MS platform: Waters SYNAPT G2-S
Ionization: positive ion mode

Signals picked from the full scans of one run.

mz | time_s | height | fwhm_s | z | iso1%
281.050 | 7 | 6.5e2 | 4 | - | -
170.096 | 18 | 5.6e2 | 5 | - | -
281.051 | 23 | 6.9e2 | 4 | - | -
281.050 | 34 | 6.2e2 | 4 | - | -
179.106 | 40 | 5.5e2 | 16 | - | -
214.930 | 43 | 6.4e2 | 10 | - | -
317.048 | 43 | 4.7e2 | 10 | - | -
230.890 | 44 | 1.6e3 | 8 | - | -
178.909 | 44 | 1.4e3 | 9 | - | -
191.941 | 44 | 1.3e3 | 9 | - | -
282.882 | 44 | 1.3e3 | 9 | - | -
278.834 | 44 | 1.1e3 | 7 | - | -
296.844 | 44 | 9.8e2 | 7 | 1 | 17
219.936 | 44 | 8.9e2 | 9 | - | -
209.951 | 44 | 5.6e2 | 7 | - | -
150.914 | 44 | 5.0e2 | 9 | - | -
206.916 | 44 | 5.0e2 | 8 | - | -
193.930 | 44 | 4.5e2 | 9 | - | -
246.862 | 45 | 1.4e4 | 6 | 1 | 7
264.872 | 45 | 3.4e3 | 7 | 1 | 15
218.867 | 45 | 3.1e3 | 6 | 1 | 5
318.792 | 45 | 1.7e3 | 6 | - | -
236.878 | 45 | 1.3e3 | 6 | - | -
208.884 | 45 | 1.2e3 | 6 | - | -
262.877 | 45 | 5.7e2 | 6 | - | -
162.968 | 45 | 5.5e2 | 6 | - | -
213.888 | 45 | 5.5e2 | 6 | - | -
118.943 | 45 | 5.0e2 | 8 | - | -
180.887 | 45 | 4.8e2 | 6 | - | -
276.872 | 45 | 4.7e2 | 5 | - | -
232.884 | 45 | 4.6e2 | 5 | - | -
320.793 | 45 | 4.6e2 | 6 | - | -
113.964 | 47 | 9.4e3 | 6 | 1 | 4
141.959 | 47 | 3.9e3 | 6 | 1 | 6
131.974 | 47 | 3.4e3 | 6 | 1 | 4
116.972 | 47 | 1.8e3 | 6 | - | -
244.867 | 47 | 1.7e3 | 6 | - | -
159.969 | 47 | 1.7e3 | 7 | - | -
172.862 | 47 | 1.6e3 | 7 | - | -
245.866 | 47 | 1.3e3 | 6 | - | -
254.857 | 47 | 1.3e3 | 5 | - | -
190.872 | 47 | 1.3e3 | 6 | - | -
202.873 | 47 | 1.1e3 | 7 | - | -
256.853 | 47 | 9.4e2 | 6 | - | -
118.967 | 47 | 8.6e2 | 6 | - | -
201.865 | 47 | 8.0e2 | 6 | - | -
250.858 | 47 | 7.5e2 | 6 | - | -
186.936 | 47 | 6.5e2 | 9 | - | -
226.893 | 47 | 6.3e2 | 6 | - | -
139.988 | 47 | 6.0e2 | 6 | - | -
132.958 | 47 | 5.5e2 | 7 | - | -
258.854 | 47 | 5.5e2 | 6 | - | -
214.913 | 47 | 5.1e2 | 5 | - | -
216.872 | 47 | 5.0e2 | 6 | - | -
111.968 | 47 | 4.9e2 | 6 | - | -
254.888 | 47 | 4.7e2 | 6 | - | -
314.855 | 47 | 4.5e2 | 6 | - | -
196.920 | 48 | 2.0e3 | 10 | 1 | 11
168.925 | 48 | 1.2e3 | 10 | - | -
248.900 | 48 | 4.8e2 | 8 | - | -
140.068 | 49 | 1.4e3 | 14 | 1 | 7
226.952 | 50 | 4.4e2 | 4 | - | -
281.050 | 51 | 7.2e2 | 4 | - | -
164.128 | 53 | 4.6e2 | 6 | - | -
281.051 | 57 | 6.9e2 | 6 | 1 | 30
219.174 | 57 | 5.4e2 | 5 | - | -
219.175 | 63 | 5.3e2 | 5 | - | -
131.930 | 64 | 6.8e2 | 7 | - | -
186.891 | 64 | 4.8e2 | 6 | - | -
250.118 | 85 | 5.6e2 | 10 | - | -
170.096 | 85 | 5.5e2 | 5 | - | -
281.051 | 97 | 4.8e2 | 5 | - | -
179.106 | 103 | 5.4e2 | 11 | - | -
281.050 | 113 | 6.0e2 | 4 | - | -
170.096 | 119 | 4.5e2 | 15 | - | -
281.050 | 137 | 5.7e2 | 6 | - | -
179.107 | 166 | 5.0e2 | 4 | - | -
184.969 | 170 | 5.8e2 | 201 | - | -
281.050 | 172 | 4.6e2 | 5 | - | -
214.930 | 197 | 5.0e2 | 133 | - | -
178.123 | 246 | 7.1e2 | 16 | - | -
194.117 | 258 | 6.9e2 | 400 | - | -
173.078 | 261 | 5.6e2 | 12 | - | -
198.985 | 284 | 4.8e2 | 164 | - | -
257.146 | 304 | 5.9e2 | 41 | - | -
156.962 | 316 | 5.1e2 | 189 | - | -
170.963 | 318 | 5.8e2 | 339 | - | -
134.942 | 335 | 1.2e3 | 310 | - | -
170.977 | 340 | 7.3e2 | 355 | - | -
265.130 | 346 | 7.8e2 | 183 | - | -
140.068 | 358 | 1.0e3 | 148 | - | -
152.953 | 359 | 8.5e2 | 367 | - | -
174.972 | 367 | 6.8e2 | 355 | - | -
224.128 | 379 | 1.1e3 | 398 | - | -
156.042 | 386 | 1.9e3 | 224 | - | -
188.988 | 394 | 9.0e2 | 361 | - | -
217.104 | 399 | 6.0e2 | 87 | 1 | 22
250.118 | 413 | 5.6e2 | 5 | - | -
281.050 | 418 | 6.2e2 | 5 | - | -
219.174 | 435 | 7.6e2 | 5 | - | -
281.050 | 435 | 6.5e2 | 5 | - | -
179.107 | 435 | 6.3e2 | 5 | - | -
271.262 | 435 | 4.5e2 | 5 | - | -
219.174 | 447 | 1.0e3 | 4 | - | -
271.262 | 447 | 7.9e2 | 4 | - | -
163.076 | 447 | 5.8e2 | 4 | - | -
199.180 | 447 | 4.5e2 | 6 | - | -
227.175 | 450 | 2.0e3 | 6 | - | -
113.964 | 450 | 9.0e2 | 5 | - | -
161.096 | 453 | 2.2e3 | 5 | - | -
177.127 | 453 | 2.0e3 | 5 | 1 | 18
281.051 | 453 | 1.3e3 | 5 | - | -
170.096 | 453 | 6.9e2 | 6 | - | -
299.293 | 453 | 6.5e2 | 6 | - | -
299.061 | 453 | 5.3e2 | 5 | - | -
227.175 | 456 | 1.8e3 | 4 | - | -
249.158 | 456 | 1.1e3 | 5 | - | -
178.122 | 456 | 6.0e2 | 8 | - | -
194.117 | 456 | 5.3e2 | 9 | - | -
281.051 | 458 | 1.4e3 | 5 | - | -
219.174 | 458 | 1.0e3 | 5 | - | -
163.076 | 458 | 5.8e2 | 5 | - | -
227.175 | 461 | 2.1e3 | 6 | - | -
113.964 | 461 | 1.1e3 | 5 | - | -
118.086 | 461 | 8.7e2 | 10 | - | -
281.050 | 463 | 1.6e3 | 5 | 1 | 25
271.263 | 463 | 7.3e2 | 5 | - | -
299.060 | 463 | 6.6e2 | 6 | - | -
163.076 | 463 | 6.4e2 | 5 | - | -
297.082 | 463 | 6.0e2 | 9 | - | -
179.107 | 464 | 1.2e3 | 5 | - | -
196.919 | 466 | 1.3e3 | 9 | - | -
113.963 | 466 | 1.3e3 | 6 | - | -
224.128 | 466 | 7.8e2 | 9 | - | -
191.941 | 466 | 7.4e2 | 7 | - | -
141.958 | 466 | 5.4e2 | 12 | - | -
194.117 | 466 | 5.4e2 | 9 | 1 | 21
177.127 | 470 | 2.2e3 | 16 | - | -
163.075 | 470 | 6.2e2 | 5 | - | -
227.175 | 472 | 1.9e3 | 5 | - | -
118.086 | 472 | 8.6e2 | 3 | - | -
113.964 | 473 | 1.3e3 | 9 | - | -
279.093 | 475 | 2.8e4 | 110 | - | -
228.232 | 475 | 4.9e2 | 38 | - | -
227.175 | 478 | 1.8e3 | 5 | - | -
118.086 | 478 | 9.0e2 | 4 | - | -
131.974 | 478 | 6.6e2 | 7 | 1 | 18
140.069 | 478 | 5.4e2 | 6 | - | -
355.069 | 480 | 5.0e2 | 10 | - | -
281.050 | 481 | 1.7e3 | 5 | - | -
297.082 | 481 | 5.4e2 | 5 | - | -
227.175 | 483 | 1.9e3 | 4 | - | -
131.974 | 483 | 5.6e2 | 3 | - | -
194.118 | 483 | 4.9e2 | 10 | - | -
113.963 | 484 | 1.3e3 | 3 | - | -
118.086 | 484 | 8.0e2 | 3 | - | -
299.295 | 485 | 5.8e2 | 6 | - | -
227.175 | 489 | 2.1e3 | 4 | - | -
214.930 | 489 | 4.4e2 | 7 | - | -
219.174 | 491 | 1.2e3 | 11 | - | -
299.061 | 491 | 7.6e2 | 5 | 1 | 31
170.097 | 492 | 8.8e2 | 11 | - | -
159.117 | 492 | 6.8e2 | 16 | - | -
297.082 | 492 | 5.4e2 | 5 | - | -
299.294 | 492 | 4.9e2 | 4 | - | -
223.063 | 498 | 7.2e2 | 6 | - | -
227.175 | 500 | 2.0e3 | 4 | - | -
156.042 | 500 | 1.0e3 | 8 | - | -
224.128 | 500 | 5.8e2 | 17 | - | -
249.157 | 500 | 5.5e2 | 10 | - | -
281.050 | 503 | 1.7e3 | 6 | - | -
227.175 | 505 | 2.2e3 | 6 | - | -
191.941 | 505 | 1.2e3 | 8 | - | -
246.862 | 505 | 1.2e3 | 6 | - | -
141.959 | 505 | 1.1e3 | 6 | - | -
118.086 | 505 | 7.4e2 | 13 | - | -
186.936 | 505 | 6.3e2 | 7 | - | -
214.931 | 505 | 5.3e2 | 8 | - | -
149.024 | 508 | 1.4e3 | 5 | - | -
227.175 | 510 | 1.8e3 | 5 | - | -
113.963 | 512 | 2.7e3 | 4 | - | -
218.867 | 512 | 6.7e2 | 9 | - | -
299.061 | 514 | 7.3e2 | 21 | - | -
271.262 | 514 | 6.7e2 | 16 | - | -
133.065 | 514 | 5.3e2 | 22 | - | -
113.964 | 517 | 2.5e3 | 3 | - | -
227.175 | 517 | 1.2e3 | 10 | - | -
371.100 | 518 | 4.8e2 | 11 | 1 | 33
219.174 | 519 | 1.0e3 | 21 | - | -
223.063 | 519 | 7.8e2 | 16 | - | -
281.099 | 520 | 5.9e2 | 27 | - | -
113.964 | 523 | 1.7e3 | 5 | - | -
297.081 | 524 | 5.4e2 | 6 | - | -
281.050 | 525 | 1.8e3 | 21 | 1 | 32
113.963 | 528 | 2.7e3 | 3 | - | -
141.959 | 528 | 1.7e3 | 3 | - | -
131.974 | 528 | 1.6e3 | 3 | - | -
227.175 | 528 | 1.2e3 | 3 | - | -
227.175 | 533 | 1.7e3 | 4 | 1 | 15
191.941 | 533 | 1.3e3 | 7 | - | -
